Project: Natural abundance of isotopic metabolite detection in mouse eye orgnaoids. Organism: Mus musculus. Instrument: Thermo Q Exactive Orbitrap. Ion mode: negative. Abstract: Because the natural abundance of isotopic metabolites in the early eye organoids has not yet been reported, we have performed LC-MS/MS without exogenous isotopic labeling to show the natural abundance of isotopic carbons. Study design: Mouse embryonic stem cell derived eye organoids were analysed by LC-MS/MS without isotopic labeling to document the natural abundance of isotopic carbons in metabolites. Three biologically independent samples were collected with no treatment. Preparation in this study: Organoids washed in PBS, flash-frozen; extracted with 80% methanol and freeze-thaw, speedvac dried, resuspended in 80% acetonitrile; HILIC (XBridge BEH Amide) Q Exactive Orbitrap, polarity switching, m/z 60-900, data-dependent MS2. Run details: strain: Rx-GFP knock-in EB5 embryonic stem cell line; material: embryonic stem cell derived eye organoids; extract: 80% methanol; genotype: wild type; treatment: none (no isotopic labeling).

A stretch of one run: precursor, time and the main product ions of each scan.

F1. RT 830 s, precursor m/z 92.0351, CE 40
{"ions": [[51.5569, 153], [51.6691, 144], [51.6849, 168], [51.7429, 136], [53.6360, 152], [59.3926, 147], [61.0204, 175], [67.2991, 160], [73.6106, 163], [74.0239, 240], [85.2840, 177], [92.0351, 10000]]}

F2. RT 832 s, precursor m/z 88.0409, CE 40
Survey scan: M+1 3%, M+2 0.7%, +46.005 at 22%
{"ions": [[78.1900, 130], [86.4067, 149], [88.0408, 10000]]}

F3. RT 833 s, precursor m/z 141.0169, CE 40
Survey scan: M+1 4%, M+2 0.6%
{"ions": [[59.0137, 10000], [60.0171, 8701]]}

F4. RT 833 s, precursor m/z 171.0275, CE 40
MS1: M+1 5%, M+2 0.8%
{"ions": [[89.0249, 10000]]}

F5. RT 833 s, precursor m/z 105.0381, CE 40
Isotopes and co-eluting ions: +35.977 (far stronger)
{"ions": [[58.0289, 561], [61.0204, 4404], [76.0397, 10000], [105.0382, 4060]]}

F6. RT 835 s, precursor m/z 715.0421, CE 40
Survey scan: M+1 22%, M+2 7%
{"ions": [[59.0136, 2449], [141.0170, 10000]]}

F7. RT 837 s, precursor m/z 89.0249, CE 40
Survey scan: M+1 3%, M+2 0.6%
{"ions": [[56.0079, 237], [59.6263, 188], [81.2435, 210], [89.0249, 10000]]}

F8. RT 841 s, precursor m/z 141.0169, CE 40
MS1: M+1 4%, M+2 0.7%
{"ions": [[59.0136, 10000]]}

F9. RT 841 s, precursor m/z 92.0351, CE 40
{"ions": [[66.9834, 154], [69.0070, 163], [74.0240, 262], [92.0352, 10000]]}

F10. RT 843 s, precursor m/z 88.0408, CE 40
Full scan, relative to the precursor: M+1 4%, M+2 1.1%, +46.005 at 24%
{"ions": [[64.6003, 134], [71.0138, 133], [85.0939, 156], [88.0408, 10000]]}

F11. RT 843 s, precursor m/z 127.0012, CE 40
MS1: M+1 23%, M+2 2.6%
{"ions": [[59.0135, 1989], [89.0202, 1310], [89.0250, 10000], [98.0441, 6631], [99.0479, 2732], [100.0593, 1830], [111.0462, 2279]]}

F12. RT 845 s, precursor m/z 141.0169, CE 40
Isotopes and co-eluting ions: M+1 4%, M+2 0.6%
{"ions": [[59.0137, 10000], [60.0170, 9541]]}

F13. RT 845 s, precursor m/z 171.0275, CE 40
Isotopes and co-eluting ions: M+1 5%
{"ions": [[89.0249, 10000]]}

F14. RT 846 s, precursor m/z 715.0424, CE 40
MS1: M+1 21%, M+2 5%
{"ions": [[59.0136, 2588], [141.0170, 10000]]}

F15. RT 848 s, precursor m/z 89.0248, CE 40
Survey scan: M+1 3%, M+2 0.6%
{"ions": [[52.3676, 225], [55.9534, 215], [68.7110, 257], [74.3582, 249], [89.0249, 10000]]}

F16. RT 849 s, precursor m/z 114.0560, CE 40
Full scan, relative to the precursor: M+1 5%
{"ions": [[68.0508, 127], [114.0560, 10000]]}

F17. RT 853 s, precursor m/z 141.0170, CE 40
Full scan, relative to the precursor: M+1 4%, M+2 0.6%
{"ions": [[59.0137, 10000]]}

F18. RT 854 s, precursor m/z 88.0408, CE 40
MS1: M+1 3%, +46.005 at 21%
{"ions": [[57.8411, 141], [58.3220, 136], [60.2144, 165], [65.2664, 153], [67.3432, 154], [88.0409, 10000]]}

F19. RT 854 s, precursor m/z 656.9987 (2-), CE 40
{"ions": [[141.0170, 1954], [246.9813, 10000], [328.9846, 1591], [352.9460, 826], [434.9496, 683]]}

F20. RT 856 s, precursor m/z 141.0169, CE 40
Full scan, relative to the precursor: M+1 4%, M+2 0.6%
{"ions": [[59.0137, 9404], [60.0171, 10000]]}

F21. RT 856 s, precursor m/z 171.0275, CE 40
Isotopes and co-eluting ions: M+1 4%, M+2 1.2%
{"ions": [[89.0249, 10000]]}

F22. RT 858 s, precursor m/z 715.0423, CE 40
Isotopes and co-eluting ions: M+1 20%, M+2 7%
{"ions": [[59.0136, 2380], [141.0170, 10000]]}

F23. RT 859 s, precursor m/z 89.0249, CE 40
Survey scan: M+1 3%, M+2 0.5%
{"ions": [[69.4495, 189], [71.0139, 352], [75.3644, 188], [86.6715, 228], [89.0249, 10000]]}

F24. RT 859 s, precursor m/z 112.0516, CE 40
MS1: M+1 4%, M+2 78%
{"ions": [[68.0015, 345], [112.0516, 10000]]}

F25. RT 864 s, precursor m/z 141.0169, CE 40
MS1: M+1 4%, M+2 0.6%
{"ions": [[59.0137, 10000]]}

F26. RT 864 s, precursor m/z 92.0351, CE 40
{"ions": [[52.7378, 117], [59.4682, 127], [72.5337, 134], [84.2840, 149], [92.0351, 10000]]}

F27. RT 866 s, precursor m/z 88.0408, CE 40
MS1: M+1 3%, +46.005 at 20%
{"ions": [[71.0140, 180], [88.0409, 10000]]}

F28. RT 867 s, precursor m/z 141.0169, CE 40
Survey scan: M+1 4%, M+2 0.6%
{"ions": [[59.0137, 9575], [60.0170, 10000]]}

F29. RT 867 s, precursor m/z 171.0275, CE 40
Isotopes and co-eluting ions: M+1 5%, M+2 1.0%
{"ions": [[89.0249, 10000]]}

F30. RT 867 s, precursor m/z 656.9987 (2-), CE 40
{"ions": [[141.0170, 1936], [246.9813, 10000], [328.9847, 1677], [352.9460, 825], [434.9496, 662]]}

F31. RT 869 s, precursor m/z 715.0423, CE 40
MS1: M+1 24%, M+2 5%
{"ions": [[59.0136, 2428], [141.0170, 10000]]}

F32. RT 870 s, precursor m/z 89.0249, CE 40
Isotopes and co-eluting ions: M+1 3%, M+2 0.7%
{"ions": [[70.8914, 201], [70.9564, 191], [71.0139, 373], [89.0249, 10000]]}

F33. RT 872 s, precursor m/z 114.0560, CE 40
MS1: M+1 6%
{"ions": [[86.0249, 149], [114.0560, 10000]]}

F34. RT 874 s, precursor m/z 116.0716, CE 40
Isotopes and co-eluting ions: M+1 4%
{"ions": [[66.8833, 102], [87.0559, 112], [116.0717, 10000]]}

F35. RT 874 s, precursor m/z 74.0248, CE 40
{"ions": [[57.9932, 635], [62.2574, 261], [62.6372, 196], [63.2296, 180], [70.9332, 181], [74.0248, 10000]]}

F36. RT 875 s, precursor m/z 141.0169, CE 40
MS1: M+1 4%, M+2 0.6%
{"ions": [[59.0137, 10000]]}

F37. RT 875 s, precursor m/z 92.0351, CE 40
{"ions": [[61.7458, 198], [67.8556, 190], [69.4262, 161], [71.1092, 176], [73.1320, 189], [76.6757, 209], [90.0196, 256], [92.0351, 10000]]}

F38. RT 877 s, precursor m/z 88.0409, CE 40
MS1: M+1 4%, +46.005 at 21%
{"ions": [[88.0408, 10000]]}

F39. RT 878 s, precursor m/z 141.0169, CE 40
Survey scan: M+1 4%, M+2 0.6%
{"ions": [[59.0137, 10000], [60.0171, 9429]]}

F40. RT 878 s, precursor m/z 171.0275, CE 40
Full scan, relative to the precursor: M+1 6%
{"ions": [[89.0249, 10000]]}

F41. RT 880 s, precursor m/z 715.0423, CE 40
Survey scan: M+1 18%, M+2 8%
{"ions": [[59.0136, 2559], [141.0170, 10000]]}

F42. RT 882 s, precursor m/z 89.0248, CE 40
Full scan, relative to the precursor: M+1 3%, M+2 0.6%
{"ions": [[78.4950, 198], [79.3342, 213], [89.0249, 10000]]}

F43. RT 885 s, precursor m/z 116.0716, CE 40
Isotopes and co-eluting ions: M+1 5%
{"ions": [[53.5705, 107], [57.7277, 112], [63.7235, 105], [66.3382, 133], [77.0775, 120], [78.4509, 125], [86.2095, 122], [109.2870, 132], [110.0374, 131], [116.0718, 10000]]}

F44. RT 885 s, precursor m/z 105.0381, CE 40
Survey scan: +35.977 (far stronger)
{"ions": [[58.0288, 635], [61.0204, 4622], [76.0397, 10000], [105.0381, 4114]]}

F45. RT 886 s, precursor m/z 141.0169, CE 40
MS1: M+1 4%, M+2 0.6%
{"ions": [[59.0137, 10000]]}

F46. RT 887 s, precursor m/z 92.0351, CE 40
{"ions": [[52.2349, 271], [54.3141, 257], [59.8589, 247], [71.0457, 298], [74.0239, 465], [92.0351, 10000]]}

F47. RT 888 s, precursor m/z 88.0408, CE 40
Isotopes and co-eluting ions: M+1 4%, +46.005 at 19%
{"ions": [[56.1719, 136], [60.1737, 129], [60.3725, 133], [61.7664, 150], [62.5965, 137], [68.9342, 149], [70.1381, 150], [78.2294, 151], [88.0409, 10000]]}

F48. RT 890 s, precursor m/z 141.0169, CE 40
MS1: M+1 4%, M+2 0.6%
{"ions": [[59.0137, 10000], [60.0171, 9614]]}

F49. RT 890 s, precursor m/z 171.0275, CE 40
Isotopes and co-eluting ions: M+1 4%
{"ions": [[89.0249, 10000]]}

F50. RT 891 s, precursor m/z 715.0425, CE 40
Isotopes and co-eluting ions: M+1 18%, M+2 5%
{"ions": [[59.0136, 2546], [141.0170, 10000]]}

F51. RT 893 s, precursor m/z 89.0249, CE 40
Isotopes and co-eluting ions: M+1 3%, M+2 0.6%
{"ions": [[50.1907, 211], [51.0942, 172], [55.4394, 181], [55.5589, 198], [66.2710, 234], [66.6029, 208], [67.4354, 181], [67.4952, 209], [68.2168, 202], [69.9651, 226], [78.6849, 232], [89.0249, 10000]]}

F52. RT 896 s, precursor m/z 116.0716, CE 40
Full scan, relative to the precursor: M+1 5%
{"ions": [[54.1916, 112], [62.2280, 114], [74.9903, 128], [81.0824, 144], [82.3134, 150], [116.0717, 10000]]}

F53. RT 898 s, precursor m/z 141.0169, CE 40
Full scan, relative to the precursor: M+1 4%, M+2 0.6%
{"ions": [[59.0137, 10000]]}

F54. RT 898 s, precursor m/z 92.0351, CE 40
{"ions": [[50.4125, 180], [50.6212, 233], [55.0942, 182], [61.0205, 486], [63.5814, 267], [68.1132, 212], [78.7093, 235], [85.4674, 226], [92.0351, 10000]]}

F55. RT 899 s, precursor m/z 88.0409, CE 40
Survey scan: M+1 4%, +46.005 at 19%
{"ions": [[51.4311, 133], [68.7742, 115], [83.7252, 128], [84.5976, 122], [88.0409, 10000]]}

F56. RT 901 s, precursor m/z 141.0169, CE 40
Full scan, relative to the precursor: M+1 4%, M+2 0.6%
{"ions": [[59.0137, 10000], [60.0170, 9658]]}

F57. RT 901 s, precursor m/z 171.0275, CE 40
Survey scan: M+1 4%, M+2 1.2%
{"ions": [[89.0249, 10000]]}

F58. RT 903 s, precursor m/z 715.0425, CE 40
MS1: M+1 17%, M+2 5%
{"ions": [[59.0136, 2461], [141.0170, 10000]]}

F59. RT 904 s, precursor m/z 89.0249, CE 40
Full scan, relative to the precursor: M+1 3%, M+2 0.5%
{"ions": [[51.6061, 165], [62.5500, 203], [62.9534, 234], [71.0141, 267], [73.7281, 218], [89.0249, 10000]]}

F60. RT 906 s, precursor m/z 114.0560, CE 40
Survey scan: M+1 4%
{"ions": [[55.8947, 75], [114.0560, 10000]]}
